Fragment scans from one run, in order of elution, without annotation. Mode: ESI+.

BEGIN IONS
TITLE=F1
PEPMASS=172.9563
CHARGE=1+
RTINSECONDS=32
90.903 11
99.003 9
109.101 6
113.964 6
122.019 50
131.930 13
131.974 4
132.003 19
149.940 44
150.014 100
155.975 2
167.951 4
172.956 2
END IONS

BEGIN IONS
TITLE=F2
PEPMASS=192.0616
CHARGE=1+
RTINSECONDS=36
82.014 3
82.945 3
86.993 3
100.024 11
105.003 4
110.008 11
118.035 3
128.019 100
146.030 18
151.035 8
END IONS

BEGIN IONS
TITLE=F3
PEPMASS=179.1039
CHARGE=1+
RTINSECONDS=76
123.066 2
128.951 1
134.096 1
136.062 1
146.961 1
155.975 1
161.071 1
162.078 1
162.092 3
164.080 2
179.104 100
END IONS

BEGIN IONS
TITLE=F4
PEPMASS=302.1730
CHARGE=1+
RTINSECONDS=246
86.096 8
105.070 3
107.026 3
109.064 3
133.101 3
137.095 3
145.100 2
176.106 3
203.105 3
205.124 2
221.117 3
223.133 4
239.126 3
257.115 9
258.997 3
261.111 4
267.121 6
267.320 3
284.164 4
285.124 6
302.176 100
END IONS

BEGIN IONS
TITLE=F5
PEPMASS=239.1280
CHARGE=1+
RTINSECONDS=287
83.049 30
93.070 18
95.049 20
95.086 18
105.070 17
107.086 22
109.065 19
119.086 20
123.080 28
133.101 29
137.096 29
139.075 100
161.096 51
163.075 20
175.112 41
179.107 49
181.085 19
193.086 23
193.122 32
203.106 44
221.117 78
239.126 58
END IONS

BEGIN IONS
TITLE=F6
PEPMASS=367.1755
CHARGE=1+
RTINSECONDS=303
95.049 30
107.085 30
109.065 32
149.096 30
165.091 31
197.133 30
199.111 32
201.127 30
203.106 32
213.127 30
243.137 44
257.117 30
257.153 34
281.200 80
285.149 69
303.159 67
313.143 48
331.154 100
331.191 44
349.128 46
349.163 77
367.171 68
END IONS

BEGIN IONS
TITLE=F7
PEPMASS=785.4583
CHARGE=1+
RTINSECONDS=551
259.067 4
707.424 16
725.435 23
767.450 6
785.457 100
END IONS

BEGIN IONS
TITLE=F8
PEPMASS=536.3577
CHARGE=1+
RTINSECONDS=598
86.096 4
104.107 100
132.102 20
536.358 79
END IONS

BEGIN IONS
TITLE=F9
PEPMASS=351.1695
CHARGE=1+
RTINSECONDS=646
81.070 9
93.070 7
95.086 13
97.101 5
105.070 5
107.086 10
109.065 5
109.101 9
119.086 5
123.080 6
123.117 7
135.117 6
137.060 6
137.096 6
145.101 9
147.080 4
164.985 6
165.127 5
186.157 8
289.252 4
310.221 4
351.169 100
END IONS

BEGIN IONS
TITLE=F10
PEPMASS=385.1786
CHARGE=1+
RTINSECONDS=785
80.948 45
90.977 39
107.967 13
216.924 10
385.178 100
END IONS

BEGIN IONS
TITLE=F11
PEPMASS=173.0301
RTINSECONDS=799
90.903 5
99.003 8
104.008 2
122.019 57
131.930 6
132.003 23
145.035 11
149.940 13
150.014 100
173.030 25
END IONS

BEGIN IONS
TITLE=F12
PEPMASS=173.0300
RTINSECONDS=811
90.903 3
99.003 9
109.101 4
113.964 3
122.019 55
131.930 4
132.003 21
145.035 5
149.940 10
150.014 100
173.030 11
END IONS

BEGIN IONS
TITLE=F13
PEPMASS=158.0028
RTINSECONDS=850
78.997 8
95.049 2
97.008 32
97.991 2
98.060 2
102.091 13
106.992 54
111.968 6
113.059 3
116.966 2
125.002 100
130.008 3
140.053 3
148.018 4
158.003 4
END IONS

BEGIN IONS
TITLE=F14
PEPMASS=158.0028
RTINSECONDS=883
78.997 10
95.049 2
97.008 35
97.991 2
102.091 16
106.992 60
113.059 4
116.002 2
125.002 100
126.044 6
130.008 5
130.086 2
140.053 3
140.079 2
148.018 7
158.002 6
END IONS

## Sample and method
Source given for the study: environmental samples
Acquired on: Q Exactive
Preparation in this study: PPL solid-phase extraction of seawater DOM acidified to different pH; non-targeted LC-MS/MS on Q Exactive.
Study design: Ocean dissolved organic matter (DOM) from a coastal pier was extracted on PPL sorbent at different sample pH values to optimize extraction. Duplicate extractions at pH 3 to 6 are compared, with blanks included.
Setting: coastal pier, seawater
Material: seawater dissolved organic matter
Extract: PPL solid-phase extraction at pH 4
Treatment: sample pH 4 before extraction
Study: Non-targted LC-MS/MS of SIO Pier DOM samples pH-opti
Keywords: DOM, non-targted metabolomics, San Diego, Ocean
